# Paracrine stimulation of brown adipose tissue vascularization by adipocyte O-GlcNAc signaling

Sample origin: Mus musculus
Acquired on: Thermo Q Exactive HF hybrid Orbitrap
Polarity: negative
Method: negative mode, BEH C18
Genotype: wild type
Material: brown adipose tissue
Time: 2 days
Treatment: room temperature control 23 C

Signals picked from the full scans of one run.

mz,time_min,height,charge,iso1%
204.970,0.75,4.7e4,-,-
236.939,0.75,4.4e4,-,-
450.829,0.75,4.1e4,-,-
214.919,0.75,3.3e4,-,-
820.718,0.75,3.1e4,-,-
706.807,0.75,3.0e4,-,-
83.232,0.75,2.7e4,-,-
606.808,0.75,2.4e4,-,-
448.831,0.76,1.6e5,-,-
309.079,0.76,1.2e5,-,-
586.803,0.76,8.0e4,-,-
600.779,0.76,7.9e4,-,-
298.880,0.76,5.8e4,-,-
304.927,0.76,5.5e4,-,-
377.066,0.76,4.6e4,-,-
288.953,0.76,4.2e4,-,-
477.002,0.76,3.9e4,-,-
670.767,0.76,3.9e4,-,-
320.901,0.76,3.7e4,-,-
102.960,0.76,3.7e4,-,-
752.732,0.76,3.6e4,-,-
195.107,0.76,3.1e4,-,-
435.967,0.76,3.0e4,-,-
404.862,0.76,3.0e4,-,-
456.875,0.76,2.9e4,-,-
388.888,0.76,2.8e4,-,-
383.954,0.76,2.8e4,-,-
252.913,0.76,2.6e4,-,-
534.790,0.76,2.4e4,-,-
445.054,0.76,2.3e4,-,-
464.805,0.76,2.3e4,-,-
472.849,0.76,2.3e4,-,-
451.941,0.76,2.2e4,-,-
544.988,0.76,2.1e4,-,-
286.091,0.77,9.6e4,-,-
220.965,0.77,5.4e4,-,-
149.047,0.77,4.2e4,-,-
113.318,0.77,4.0e4,-,-
198.951,0.77,2.0e4,-,-
409.014,0.78,4.2e4,-,-
302.065,0.78,2.9e4,-,-
177.040,0.79,1.3e4,-,-
257.066,0.80,1.5e5,-,-
242.943,0.80,3.1e4,-,-
132.086,0.81,2.8e4,-,-
91.004,0.81,1.2e4,-,-
174.101,0.82,3.1e4,-,-
346.073,0.83,5.8e4,-,-
348.043,0.83,1.9e4,-,-
82.521,0.83,1.6e4,-,-
156.078,0.84,5.1e4,-,-
267.096,0.84,1.2e4,-,-
262.090,0.85,3.4e4,-,-
360.089,0.85,3.0e4,-,-
247.130,0.85,1.4e4,-,-
173.100,0.85,1.2e4,-,-
130.087,0.86,1.2e5,-,-
179.056,0.86,9.3e4,-,-
129.976,0.86,1.8e4,-,-
333.164,0.86,1.5e4,-,-
245.114,0.87,1.4e5,1,10
227.104,0.87,7.9e4,1,10
299.992,0.87,5.6e4,-,-
240.973,0.87,2.6e4,-,-
341.100,0.87,2.4e4,-,-
306.117,0.87,2.4e4,-,-
187.109,0.87,2.3e4,-,-
213.937,0.87,1.7e4,-,-
274.177,0.87,1.7e4,-,-
262.968,0.87,1.4e4,-,-
362.191,0.87,1.3e4,-,-
187.120,0.87,1.3e4,-,-
365.136,0.89,5.5e4,-,-
279.081,0.89,2.6e4,-,-
151.022,0.89,2.5e4,-,-
260.057,0.89,1.5e4,-,-
319.077,0.89,1.4e4,-,-
122.025,0.90,1.3e5,-,-
328.107,0.90,4.3e4,-,-
105.019,0.90,3.6e4,-,-
233.021,0.90,3.0e4,-,-
197.963,0.90,2.9e4,-,-
239.115,0.90,2.6e4,-,-
189.058,0.90,1.8e4,-,-
287.001,0.90,1.8e4,-,-
302.975,0.90,1.7e4,-,-
253.030,0.90,1.4e4,-,-
117.056,0.91,1.3e5,1,5
392.113,0.91,7.7e4,1,16
333.094,0.91,4.6e4,-,-
149.047,0.91,4.2e4,-,-
200.965,0.91,2.1e4,-,-
150.018,0.91,1.8e4,-,-
215.033,0.91,1.7e4,-,-
173.009,0.92,5.5e4,-,-
265.019,0.93,2.3e5,1,7
201.136,0.94,1.0e5,1,9
245.030,0.94,1.4e4,-,-
203.050,0.96,3.5e4,-,-
443.262,0.96,3.3e4,-,-
244.166,0.96,1.5e4,-,-
181.070,0.97,2.4e5,1,10
346.056,0.98,1.4e5,1,10
278.124,0.98,8.6e4,1,11
332.096,0.98,4.0e4,1,14
188.093,0.98,4.0e4,-,-
251.977,0.98,2.1e4,-,-
109.041,0.98,1.7e4,-,-
248.114,0.98,1.4e4,-,-
147.067,0.98,1.3e4,-,-
125.024,0.98,1.3e4,-,-
288.083,1.00,6.6e4,-,-
423.030,1.00,3.4e4,-,-
199.025,1.00,3.3e4,-,-
165.040,1.00,2.9e4,-,-
220.009,1.00,2.3e4,-,-
293.051,1.00,1.3e4,-,-
108.020,1.01,1.8e5,-,-
424.136,1.01,1.2e5,1,16
163.040,1.01,3.8e4,-,-
325.020,1.01,3.2e4,-,-
379.100,1.01,2.7e4,-,-
333.120,1.01,2.6e4,-,-
171.008,1.01,2.2e4,-,-
183.077,1.01,1.8e4,-,-
354.082,1.01,1.8e4,-,-
190.072,1.01,1.5e4,-,-
181.064,1.01,1.4e4,-,-
399.096,1.01,1.4e4,-,-
422.048,1.01,1.4e4,-,-
93.035,1.01,1.4e4,-,-
195.051,1.01,1.3e4,-,-
119.050,1.01,1.3e4,-,-
437.214,1.01,1.2e4,-,-
338.087,1.01,1.2e4,-,-
92.025,1.02,2.0e5,1,5
136.028,1.02,1.4e5,1,4
395.095,1.02,1.3e5,-,-
236.004,1.02,1.2e5,1,5
154.999,1.02,1.1e5,1,9
370.137,1.02,8.9e4,1,15
283.068,1.02,7.8e4,1,13
309.046,1.02,6.9e4,1,14
140.010,1.02,2.3e4,-,-
197.093,1.02,1.8e4,-,-
126.093,1.02,1.4e4,-,-
126.031,1.02,1.2e4,-,-
98.025,1.02,1.2e4,-,-
214.022,1.03,1.4e5,1,8
210.044,1.03,1.2e5,1,9
223.076,1.03,4.6e4,-,-
217.119,1.03,1.6e4,-,-
115.004,1.03,1.5e4,-,-
82.954,1.03,1.2e4,-,-
108.020,1.04,2.1e5,1,4
75.009,1.04,1.9e5,-,-
341.015,1.04,1.3e5,1,10
303.059,1.04,7.1e4,-,-
250.951,1.04,4.3e4,-,-
150.515,1.04,2.8e4,-,-
151.540,1.04,2.6e4,-,-
100.934,1.04,2.6e4,-,-
129.056,1.04,2.4e4,-,-
183.016,1.04,1.2e4,-,-
144.067,1.05,4.2e4,-,-
310.096,1.05,4.1e4,1,15
270.985,1.05,2.0e4,-,-
280.984,1.05,1.5e4,-,-
243.054,1.05,1.5e4,-,-
150.993,1.06,2.8e4,-,-
208.985,1.06,2.6e4,-,-
220.065,1.06,2.0e4,-,-
115.921,1.06,1.6e4,-,-
326.111,1.06,1.2e4,-,-
396.099,1.07,2.1e4,-,-
204.088,1.07,1.5e4,-,-
94.030,1.08,2.3e4,-,-
151.040,1.08,1.6e4,-,-
176.039,1.09,5.0e4,-,-
181.051,1.09,1.8e4,-,-
342.119,1.09,1.8e4,-,-
192.034,1.09,1.6e4,-,-
130.096,1.09,1.3e4,-,-
218.097,1.09,1.2e4,-,-
420.108,1.09,1.2e4,-,-
111.020,1.10,2.1e5,-,-
122.025,1.10,1.3e5,-,-
200.056,1.10,1.2e5,1,9
110.025,1.10,1.0e5,-,-
462.173,1.10,8.9e4,1,23
368.077,1.10,4.4e4,-,-
152.035,1.10,4.2e4,-,-
165.019,1.10,4.0e4,1,13
244.059,1.10,3.6e4,-,-
140.035,1.10,3.2e4,-,-
311.050,1.10,2.9e4,-,-
197.032,1.10,2.8e4,-,-
327.023,1.10,2.2e4,-,-
242.805,1.10,1.7e4,-,-
280.036,1.10,1.6e4,-,-
